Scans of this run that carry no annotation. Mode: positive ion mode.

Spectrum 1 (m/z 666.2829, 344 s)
m/e | 340.1311 | 341.1358 | 339.1259 | 151.0749 | 622.0334 | 327.1568 | 663.4297 | 203.1064 | 137.0592 | 217.0888
intensity | 100 | 36 | 18 | 17 | 13 | 13 | 12 | 10 | 7 | 6

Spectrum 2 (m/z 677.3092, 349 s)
m/e | 351.1563 | 677.3072 | 349.1398 | 159.0413 | 352.1609 | 350.1472 | 213.0888 | 160.0443 | 353.1635 | 151.0746
intensity | 100 | 68 | 63 | 44 | 26 | 20 | 14 | 9 | 9 | 6

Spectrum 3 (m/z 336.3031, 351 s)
m/e | 336.3012 | 139.0736 | 126.0688
intensity | 100 | 18 | 12

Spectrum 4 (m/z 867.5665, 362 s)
m/e | 867.5636 | 865.3678 | 864.5669
intensity | 100 | 1 | 1

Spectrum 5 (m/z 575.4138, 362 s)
m/e | 575.4125 | 283.2640 | 395.3688 | 215.1268 | 413.3766 | 159.1164 | 284.2680 | 123.1196 | 572.4495 | 133.1031
intensity | 100 | 13 | 13 | 10 | 8 | 4 | 3 | 3 | 3 | 3

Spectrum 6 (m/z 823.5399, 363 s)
m/e | 823.5394 | 255.2271 | 256.2368
intensity | 100 | 1 | 1

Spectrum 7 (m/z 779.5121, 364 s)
m/e | 779.5135 | 256.2406 | 356.2652 | 255.2280 | 311.1261
intensity | 100 | 1 | 1 | 1 | 1

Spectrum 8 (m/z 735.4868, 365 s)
m/e | 735.4861 | 311.1228 | 256.2339 | 644.0055
intensity | 100 | 1 | 1 | 1

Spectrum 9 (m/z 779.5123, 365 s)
m/e | 779.5148 | 284.8134
intensity | 100 | 2

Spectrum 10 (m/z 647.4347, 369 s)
m/e | 647.4346 | 347.1971 | 267.1631 | 644.0122 | 377.1993 | 587.4036 | 569.3885 | 359.1884
intensity | 100 | 15 | 7 | 4 | 4 | 4 | 3 | 3

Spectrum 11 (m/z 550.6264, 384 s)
m/e | 550.6290 | 184.0767 | 107.0884 | 547.3569
intensity | 100 | 6 | 4 | 4

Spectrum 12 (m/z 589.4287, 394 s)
m/e | 589.4294 | 558.0181 | 586.0486 | 587.4333 | 587.5462 | 559.0428 | 163.1472 | 147.1165 | 327.1074 | 257.1179
intensity | 100 | 16 | 14 | 12 | 7 | 7 | 6 | 6 | 5 | 5

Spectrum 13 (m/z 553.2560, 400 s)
m/e | 553.2568 | 550.6296 | 551.6302 | 283.2640 | 199.1337 | 419.1823 | 298.3458
intensity | 100 | 81 | 52 | 10 | 9 | 6 | 6

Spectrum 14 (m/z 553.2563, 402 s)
m/e | 553.2567 | 550.6295 | 551.6331 | 298.3464 | 419.1845 | 283.2676 | 199.1320 | 550.5623
intensity | 100 | 96 | 58 | 7 | 6 | 5 | 4 | 3

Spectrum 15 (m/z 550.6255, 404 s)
m/e | 550.6282 | 547.3915
intensity | 100 | 2

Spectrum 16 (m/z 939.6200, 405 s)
m/e | 939.6227
intensity | 100

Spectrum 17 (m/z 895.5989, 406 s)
m/e | 895.5956 | 833.5244 | 283.2628 | 832.4772
intensity | 100 | 2 | 2 | 1

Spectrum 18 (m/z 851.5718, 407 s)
m/e | 851.5707 | 183.1505 | 283.2632 | 211.1471 | 520.1705
intensity | 100 | 1 | 1 | 1 | 1

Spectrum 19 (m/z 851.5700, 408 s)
m/e | 851.5715 | 659.2824 | 637.2950 | 326.1723 | 660.2900 | 440.2627 | 717.2479 | 520.1667
intensity | 100 | 3 | 2 | 2 | 2 | 2 | 1 | 1

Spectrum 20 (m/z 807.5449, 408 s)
m/e | 807.5438 | 805.5589 | 659.2877 | 729.1984 | 747.2146 | 283.2618 | 413.2646 | 660.2926
intensity | 100 | 10 | 2 | 1 | 1 | 1 | 1 | 1

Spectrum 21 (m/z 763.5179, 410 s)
m/e | 763.5168 | 739.2623 | 721.2640 | 355.2657 | 184.0742 | 284.2698
intensity | 100 | 1 | 1 | 1 | 1 | 1

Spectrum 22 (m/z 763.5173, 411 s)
m/e | 763.5184 | 761.4778 | 760.9839 | 760.5125 | 355.2552 | 721.2724
intensity | 100 | 3 | 2 | 1 | 1 | 1

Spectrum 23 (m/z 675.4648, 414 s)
m/e | 675.4658 | 581.2339 | 637.3107
intensity | 100 | 4 | 2

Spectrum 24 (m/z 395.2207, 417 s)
m/e | 174.9917 | 173.0110 | 189.0071 | 184.9861 | 170.9960 | 158.9954 | 313.1668 | 185.0107 | 116.9756 | 331.1776
intensity | 100 | 90 | 76 | 66 | 64 | 64 | 62 | 60 | 44 | 44

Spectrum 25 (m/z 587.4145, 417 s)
m/e | 587.4168 | 558.0170 | 585.4030 | 584.4057 | 519.2616 | 585.3205 | 313.2002 | 569.5356 | 299.1352 | 329.2417
intensity | 100 | 19 | 17 | 5 | 4 | 3 | 3 | 2 | 2 | 2

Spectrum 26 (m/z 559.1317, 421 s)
m/e | 559.1306 | 357.0657 | 223.0665 | 301.0565 | 301.2149 | 557.4529 | 224.0650 | 225.0440 | 355.0711 | 557.3696
intensity | 100 | 7 | 6 | 4 | 3 | 3 | 3 | 3 | 2 | 2

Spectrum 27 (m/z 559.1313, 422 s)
m/e | 559.1299 | 557.4530 | 301.2081 | 184.8886 | 286.0107 | 283.0509 | 101.0594
intensity | 100 | 14 | 6 | 5 | 5 | 4 | 4

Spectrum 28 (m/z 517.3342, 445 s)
m/e | 517.3356 | 515.3739
intensity | 100 | 10

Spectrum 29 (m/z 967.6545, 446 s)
m/e | 967.6534 | 312.2959 | 311.2972
intensity | 100 | 2 | 2

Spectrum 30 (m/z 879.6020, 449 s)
m/e | 879.6011 | 877.5837 | 312.2946
intensity | 100 | 4 | 1

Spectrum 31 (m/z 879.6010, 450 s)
m/e | 879.6019 | 414.2934 | 877.6039
intensity | 100 | 2 | 1

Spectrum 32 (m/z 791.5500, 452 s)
m/e | 791.5496 | 312.2998
intensity | 100 | 1

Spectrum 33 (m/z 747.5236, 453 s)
m/e | 747.5231 | 747.4119
intensity | 100 | 1

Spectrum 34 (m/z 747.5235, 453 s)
m/e | 747.5231
intensity | 100

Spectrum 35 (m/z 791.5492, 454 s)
m/e | 791.5486 | 789.5348
intensity | 100 | 8

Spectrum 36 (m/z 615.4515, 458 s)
m/e | 615.4449 | 613.4464 | 337.2342 | 329.2408 | 317.2034 | 338.2364 | 477.9878 | 539.9907 | 331.1731 | 339.2487
intensity | 100 | 3 | 2 | 1 | 1 | 1 | 1 | 1 | 1 | 1

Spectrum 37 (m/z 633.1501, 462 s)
m/e | 633.1498 | 357.0697 | 333.1197 | 356.0669 | 355.0724 | 223.0665 | 193.0842 | 287.0066 | 358.0713 | 345.1198
intensity | 100 | 8 | 5 | 4 | 4 | 3 | 3 | 3 | 3 | 2

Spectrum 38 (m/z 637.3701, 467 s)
m/e | 637.3679 | 635.1501 | 634.1568 | 461.3395 | 635.4203 | 104.9909 | 311.2981 | 132.9863 | 195.0406 | 283.2619
intensity | 100 | 11 | 6 | 3 | 2 | 2 | 2 | 2 | 2 | 2

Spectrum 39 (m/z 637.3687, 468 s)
m/e | 637.3675 | 635.1526 | 634.1494 | 221.0040 | 284.2709 | 104.9915 | 311.2928 | 461.3432 | 283.2662 | 207.1390
intensity | 100 | 10 | 8 | 3 | 3 | 3 | 2 | 2 | 2 | 2

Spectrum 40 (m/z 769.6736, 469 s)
m/e | 769.6723 | 197.0098 | 179.0005 | 213.0062 | 194.9991 | 228.9994 | 164.9874 | 180.9822 | 435.2691 | 180.0014
intensity | 100 | 19 | 17 | 14 | 11 | 10 | 9 | 8 | 7 | 6

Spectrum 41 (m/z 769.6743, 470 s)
m/e | 769.6761 | 179.0003 | 194.9965 | 197.0103 | 214.9837 | 229.0031 | 213.0077 | 164.9856 | 598.4474 | 180.9955
intensity | 100 | 22 | 18 | 14 | 12 | 11 | 11 | 9 | 9 | 8

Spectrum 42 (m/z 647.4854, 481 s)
m/e | 647.4849 | 645.4859 | 644.4924 | 644.4391 | 300.8033 | 277.2236 | 346.7888 | 184.8864
intensity | 100 | 39 | 12 | 11 | 8 | 5 | 5 | 5

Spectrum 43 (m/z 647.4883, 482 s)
m/e | 645.4958 | 647.4858 | 644.4971 | 357.2785 | 358.2906 | 541.4677 | 95.0877 | 369.2608 | 156.9874 | 644.4163
intensity | 100 | 90 | 26 | 9 | 9 | 7 | 6 | 6 | 6 | 6

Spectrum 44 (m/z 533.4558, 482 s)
m/e | 282.2795 | 299.3061 | 281.2950 | 283.2822
intensity | 100 | 20 | 13 | 8

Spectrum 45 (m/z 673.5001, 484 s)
m/e | 673.5023 | 671.4882 | 633.3964 | 361.2352 | 357.2767 | 641.4207 | 670.4993 | 355.2613 | 107.0882 | 618.4140
intensity | 100 | 13 | 9 | 8 | 8 | 7 | 6 | 5 | 5 | 5

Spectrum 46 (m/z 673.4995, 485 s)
m/e | 673.5004 | 639.4571 | 671.4816 | 559.5231 | 201.0468 | 357.2788 | 227.1308
intensity | 100 | 16 | 16 | 7 | 6 | 6 | 5

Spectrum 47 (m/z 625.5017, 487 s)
m/e | 622.0287 | 623.0320 | 540.0069 | 477.9898 | 558.0172 | 475.9943 | 393.9715
intensity | 100 | 27 | 13 | 6 | 4 | 4 | 3

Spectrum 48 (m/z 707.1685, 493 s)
m/e | 707.1686 | 356.0711 | 355.2664 | 299.0616 | 355.0692 | 357.0695 | 225.0637 | 223.0647 | 429.0853 | 357.2794
intensity | 100 | 7 | 6 | 5 | 5 | 4 | 3 | 3 | 3 | 3

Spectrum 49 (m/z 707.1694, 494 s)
m/e | 707.1686 | 357.0709 | 356.0705 | 355.0699 | 223.0637 | 299.0628 | 281.0513 | 431.0920 | 358.0648 | 225.0460
intensity | 100 | 6 | 5 | 4 | 3 | 2 | 2 | 2 | 2 | 2

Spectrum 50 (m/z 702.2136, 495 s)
m/e | 355.0704 | 299.0634 | 223.0638 | 356.0684 | 359.0276 | 341.0203 | 371.0997 | 429.0874 | 360.0313 | 285.0094
intensity | 100 | 56 | 40 | 37 | 36 | 34 | 26 | 24 | 24 | 24

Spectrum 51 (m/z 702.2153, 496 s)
m/e | 355.0728 | 359.0283 | 223.0658 | 299.0620 | 356.0751 | 341.0188 | 371.1017 | 429.0869 | 357.0671 | 699.5978
intensity | 100 | 44 | 41 | 41 | 36 | 34 | 30 | 28 | 28 | 24

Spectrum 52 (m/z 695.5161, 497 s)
m/e | 695.5224 | 693.5092 | 439.3725 | 321.2445 | 692.5013 | 413.2660 | 229.1540 | 467.3654 | 693.4405 | 440.3787
intensity | 100 | 15 | 12 | 8 | 7 | 6 | 6 | 6 | 5 | 4

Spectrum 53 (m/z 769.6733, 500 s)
m/e | 769.6728 | 179.0014 | 213.0058 | 197.0111 | 599.4661 | 194.9962 | 229.0009 | 210.9905 | 164.9871 | 180.9803
intensity | 100 | 36 | 18 | 15 | 15 | 14 | 13 | 11 | 8 | 8

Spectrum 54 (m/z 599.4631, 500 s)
m/e | 597.4462 | 599.4639 | 324.2072 | 322.1866 | 179.0049 | 195.0981 | 184.8922 | 318.2259 | 323.1942 | 319.2260
intensity | 100 | 91 | 17 | 12 | 8 | 8 | 7 | 7 | 7 | 7

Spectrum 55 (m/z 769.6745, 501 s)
m/e | 769.6749 | 179.0019 | 194.9960 | 213.0070 | 229.0016 | 197.0117 | 210.9920 | 164.9860 | 435.2734 | 180.9805
intensity | 100 | 38 | 26 | 21 | 20 | 14 | 12 | 12 | 11 | 10

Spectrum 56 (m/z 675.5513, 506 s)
m/e | 357.2794 | 358.2827 | 673.5055 | 149.1325 | 247.1699 | 339.2692 | 161.1308 | 355.2629 | 283.2618 | 147.1170
intensity | 100 | 23 | 12 | 8 | 7 | 6 | 6 | 6 | 5 | 5

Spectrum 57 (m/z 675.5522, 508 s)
m/e | 357.2780 | 673.4962 | 358.2796 | 109.1009 | 361.2321 | 643.4332 | 337.2487 | 672.4883 | 161.1335 | 215.1780
intensity | 100 | 29 | 28 | 8 | 8 | 8 | 7 | 7 | 7 | 6

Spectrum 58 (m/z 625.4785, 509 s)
m/e | 622.0287 | 623.0317 | 540.0063 | 477.9886 | 558.0167 | 475.9944 | 393.9702 | 455.9882
intensity | 100 | 25 | 13 | 5 | 4 | 3 | 3 | 3

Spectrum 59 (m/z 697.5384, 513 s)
m/e | 697.5368 | 211.0286 | 194.9973 | 223.0638 | 695.5303 | 323.2549 | 179.0023 | 694.5225 | 311.2918 | 695.4918
intensity | 100 | 12 | 12 | 10 | 10 | 10 | 8 | 8 | 7 | 7

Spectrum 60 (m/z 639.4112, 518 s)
m/e | 603.4357 | 324.2039 | 604.4418 | 325.2073 | 267.1353 | 601.4226 | 283.2636 | 605.4460 | 639.4124 | 311.2952
intensity | 100 | 51 | 35 | 17 | 13 | 12 | 11 | 9 | 8 | 7

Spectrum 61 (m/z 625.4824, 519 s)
m/e | 622.0289 | 623.0322 | 540.0067 | 477.9904 | 558.0168
intensity | 100 | 26 | 13 | 5 | 4

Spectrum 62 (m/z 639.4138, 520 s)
m/e | 603.4360 | 324.2045 | 604.4380 | 267.1349 | 601.4253 | 605.4391 | 325.2089 | 283.2657 | 80.9487 | 602.4211
intensity | 100 | 51 | 36 | 19 | 16 | 9 | 8 | 8 | 7 | 6

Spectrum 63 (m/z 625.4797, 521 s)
m/e | 622.0289 | 623.0323 | 540.0071 | 477.9905 | 558.0170 | 393.9714 | 455.9878 | 475.9959
intensity | 100 | 28 | 15 | 6 | 5 | 4 | 3 | 3

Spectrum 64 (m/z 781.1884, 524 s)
m/e | 781.1871 | 356.0689 | 355.0686 | 357.0686 | 625.4199 | 299.0617 | 359.0304 | 223.0627 | 281.0512 | 358.0670
intensity | 100 | 16 | 14 | 11 | 10 | 8 | 6 | 6 | 5 | 5

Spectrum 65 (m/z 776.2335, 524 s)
m/e | 355.0694 | 356.0715 | 223.0641 | 299.0617 | 371.1018 | 359.0288 | 357.0674 | 281.0499 | 429.0896 | 341.0188
intensity | 100 | 38 | 33 | 31 | 30 | 26 | 25 | 25 | 19 | 17

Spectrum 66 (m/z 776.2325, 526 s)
m/e | 355.0706 | 299.0622 | 356.0704 | 371.0994 | 223.0643 | 359.0279 | 281.0513 | 285.0099 | 341.0187 | 429.0900
intensity | 100 | 40 | 37 | 29 | 28 | 27 | 25 | 24 | 20 | 19

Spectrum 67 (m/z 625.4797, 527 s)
m/e | 622.0289 | 623.0319 | 540.0066 | 477.9904 | 558.0174 | 625.4810 | 393.9716
intensity | 100 | 27 | 14 | 6 | 4 | 3 | 3

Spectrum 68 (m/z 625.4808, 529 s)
m/e | 622.0286 | 623.0319 | 540.0069 | 477.9896 | 558.0172 | 475.9944 | 393.9712
intensity | 100 | 26 | 13 | 6 | 5 | 4 | 3

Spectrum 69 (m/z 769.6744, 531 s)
m/e | 769.6758 | 179.0008 | 194.9963 | 197.0114 | 213.0064 | 229.0016 | 281.1035 | 164.9858 | 198.9907 | 210.9904
intensity | 100 | 28 | 20 | 16 | 16 | 13 | 9 | 9 | 9 | 8

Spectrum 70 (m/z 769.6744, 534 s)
m/e | 769.6736 | 179.0017 | 194.9955 | 213.0061 | 229.0032 | 180.9805 | 197.0104 | 214.9866 | 435.2774 | 164.9849
intensity | 100 | 41 | 29 | 16 | 16 | 14 | 14 | 9 | 8 | 7

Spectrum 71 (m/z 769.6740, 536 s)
m/e | 769.6741 | 179.0016 | 194.9959 | 213.0079 | 229.0003 | 214.9877 | 197.0130 | 210.9917 | 180.9785 | 164.9863
intensity | 100 | 33 | 21 | 14 | 13 | 12 | 11 | 9 | 9 | 9

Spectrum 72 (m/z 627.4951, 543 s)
m/e | 624.0339 | 625.4792 | 627.4956 | 625.0374 | 542.0156 | 355.0727 | 623.0312 | 560.0199 | 541.0081
intensity | 100 | 53 | 46 | 14 | 7 | 5 | 4 | 3 | 3

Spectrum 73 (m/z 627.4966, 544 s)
m/e | 624.0350 | 625.4796 | 627.4944 | 625.0328 | 625.4172 | 542.0040 | 477.9965 | 623.0308 | 625.3090 | 331.9615
intensity | 100 | 46 | 43 | 24 | 7 | 6 | 6 | 4 | 4 | 4

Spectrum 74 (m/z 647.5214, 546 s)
m/e | 647.5212 | 645.5084 | 367.2843 | 264.2713 | 339.2587 | 606.4557 | 242.2807 | 365.2717
intensity | 100 | 67 | 26 | 8 | 8 | 7 | 6 | 6

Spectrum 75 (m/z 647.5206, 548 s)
m/e | 647.5201 | 645.5035 | 367.2847 | 264.2679 | 339.2532 | 365.2709 | 368.2928 | 606.4526 | 138.1267 | 644.4962
intensity | 100 | 56 | 18 | 11 | 11 | 9 | 6 | 6 | 5 | 5

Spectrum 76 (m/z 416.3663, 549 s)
m/e | 151.0750 | 416.3628 | 150.0681 | 191.1070 | 152.0814 | 164.0834 | 95.0853 | 80.9481 | 165.0920 | 414.3289
intensity | 100 | 24 | 18 | 16 | 16 | 6 | 6 | 5 | 5 | 5

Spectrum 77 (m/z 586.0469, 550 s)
m/e | 558.0153 | 586.0495 | 475.9950 | 413.9751 | 393.9744 | 455.9843 | 583.4730 | 299.1437 | 189.1664 | 119.0851
intensity | 100 | 33 | 15 | 14 | 12 | 7 | 6 | 6 | 5 | 5

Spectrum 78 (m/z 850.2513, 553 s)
m/e | 355.0707 | 371.1016 | 299.0623 | 356.0710 | 429.0893 | 359.0309 | 223.0641 | 281.0521 | 357.0694 | 341.0184
intensity | 100 | 38 | 29 | 28 | 26 | 24 | 19 | 18 | 18 | 16

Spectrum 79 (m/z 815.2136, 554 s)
m/e | 355.0704 | 299.0624 | 356.0702 | 239.0952 | 281.0515 | 221.0843 | 357.0683 | 415.0350 | 359.0281 | 285.0098
intensity | 100 | 52 | 38 | 32 | 32 | 31 | 27 | 25 | 24 | 21

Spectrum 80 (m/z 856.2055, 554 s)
m/e | 856.2056 | 357.0676 | 355.0714 | 356.0713 | 358.0682 | 371.1023 | 299.0642 | 301.0614 | 343.0167 | 360.0309
intensity | 100 | 33 | 32 | 25 | 13 | 11 | 11 | 9 | 9 | 9

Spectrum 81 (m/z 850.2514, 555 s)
m/e | 355.0713 | 356.0701 | 371.1006 | 299.0626 | 359.0276 | 223.0640 | 285.0104 | 341.0166 | 281.0537 | 429.0894
intensity | 100 | 37 | 35 | 32 | 29 | 26 | 23 | 22 | 20 | 20

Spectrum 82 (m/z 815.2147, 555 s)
m/e | 355.0698 | 299.0628 | 281.0513 | 356.0716 | 239.0938 | 221.0854 | 357.0734 | 341.0186 | 285.0102 | 415.0399
intensity | 100 | 52 | 39 | 32 | 21 | 21 | 18 | 16 | 16 | 14

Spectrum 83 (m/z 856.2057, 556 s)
m/e | 856.2094 | 355.0697 | 356.0688 | 357.0695 | 431.0846 | 371.0998 | 225.0636 | 358.0712 | 430.0916 | 301.0614
intensity | 100 | 33 | 26 | 22 | 15 | 13 | 11 | 11 | 11 | 10

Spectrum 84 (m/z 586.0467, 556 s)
m/e | 558.0167 | 586.0471 | 559.0237 | 265.2560 | 475.9908 | 283.2636 | 413.9717 | 331.9575 | 455.9903 | 235.1679
intensity | 100 | 33 | 15 | 12 | 10 | 9 | 7 | 7 | 6 | 6

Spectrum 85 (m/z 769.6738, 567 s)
m/e | 769.6730 | 194.9962 | 229.0018 | 179.0009 | 197.0118 | 213.0056 | 210.9910 | 164.9841 | 180.9835 | 198.9902
intensity | 100 | 29 | 28 | 25 | 21 | 14 | 12 | 11 | 9 | 8

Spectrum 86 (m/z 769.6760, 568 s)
m/e | 769.6767 | 194.9958 | 179.0004 | 229.0012 | 210.9920 | 213.0076 | 435.2785 | 197.0099 | 164.9852 | 249.0789
intensity | 100 | 23 | 22 | 19 | 13 | 13 | 12 | 12 | 11 | 8

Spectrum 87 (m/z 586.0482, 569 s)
m/e | 474.3132 | 558.0178 | 530.3746 | 418.2519 | 475.3167 | 531.3799 | 427.2554 | 586.0480 | 475.9963 | 419.2534
intensity | 100 | 92 | 64 | 57 | 39 | 21 | 20 | 19 | 16 | 13

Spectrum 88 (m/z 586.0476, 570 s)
m/e | 558.0149 | 474.3139 | 586.0441 | 530.3771 | 418.2537 | 475.9897 | 475.3160 | 427.2521 | 455.9819 | 362.1898
intensity | 100 | 38 | 35 | 23 | 20 | 18 | 17 | 16 | 9 | 8

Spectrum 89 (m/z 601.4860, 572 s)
m/e | 601.4874 | 179.0009 | 194.9967 | 197.0121 | 229.0000 | 213.0060 | 164.9855 | 180.9810 | 267.0905 | 198.9923
intensity | 100 | 65 | 62 | 35 | 31 | 23 | 23 | 22 | 19 | 18

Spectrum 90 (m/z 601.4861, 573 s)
m/e | 601.4843 | 179.0012 | 194.9950 | 229.0025 | 164.9866 | 180.9805 | 197.0119 | 213.0078 | 281.1057 | 214.9856
intensity | 100 | 98 | 59 | 44 | 38 | 34 | 32 | 28 | 24 | 23

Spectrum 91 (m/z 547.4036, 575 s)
m/e | 305.1402 | 193.0136 | 308.2018 | 306.1489 | 545.3962 | 194.0172 | 298.3474 | 494.0055 | 323.1476 | 545.4551
intensity | 100 | 62 | 32 | 20 | 18 | 17 | 13 | 13 | 11 | 7

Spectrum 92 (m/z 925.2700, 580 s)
m/e | 355.0709 | 371.0998 | 922.0100 | 356.0723 | 359.0276 | 429.0896 | 299.0635 | 357.0684 | 445.1215 | 223.0646
intensity | 100 | 43 | 38 | 33 | 28 | 25 | 20 | 19 | 19 | 16

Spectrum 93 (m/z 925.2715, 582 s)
m/e | 355.0695 | 922.0100 | 371.1019 | 429.0889 | 359.0293 | 356.0704 | 223.0632 | 299.0627 | 357.0672 | 341.0189
intensity | 100 | 49 | 37 | 33 | 28 | 26 | 22 | 22 | 19 | 19

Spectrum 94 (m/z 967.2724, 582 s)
m/e | 355.0692 | 429.0862 | 299.0628 | 359.0278 | 371.1013 | 341.0153 | 356.0738 | 430.0950 | 223.0645 | 431.0879
intensity | 100 | 80 | 36 | 34 | 33 | 24 | 20 | 19 | 18 | 16

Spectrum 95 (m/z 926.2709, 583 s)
m/e | 355.0702 | 371.1040 | 923.0157 | 429.0838 | 299.0651 | 356.0725 | 359.0261 | 357.0688 | 341.0227 | 445.1195
intensity | 100 | 42 | 34 | 27 | 23 | 22 | 21 | 19 | 19 | 15

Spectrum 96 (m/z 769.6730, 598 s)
m/e | 769.6754 | 179.0013 | 194.9964 | 197.0106 | 229.0014 | 164.9852 | 213.0072 | 180.9790 | 210.9892 | 180.0014
intensity | 100 | 48 | 30 | 29 | 22 | 17 | 15 | 14 | 13 | 10

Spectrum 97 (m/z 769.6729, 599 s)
m/e | 769.6763 | 179.0022 | 194.9964 | 197.0112 | 229.0008 | 213.0081 | 180.9803 | 164.9868 | 210.9892 | 267.0892
intensity | 100 | 37 | 33 | 22 | 19 | 18 | 18 | 14 | 10 | 8
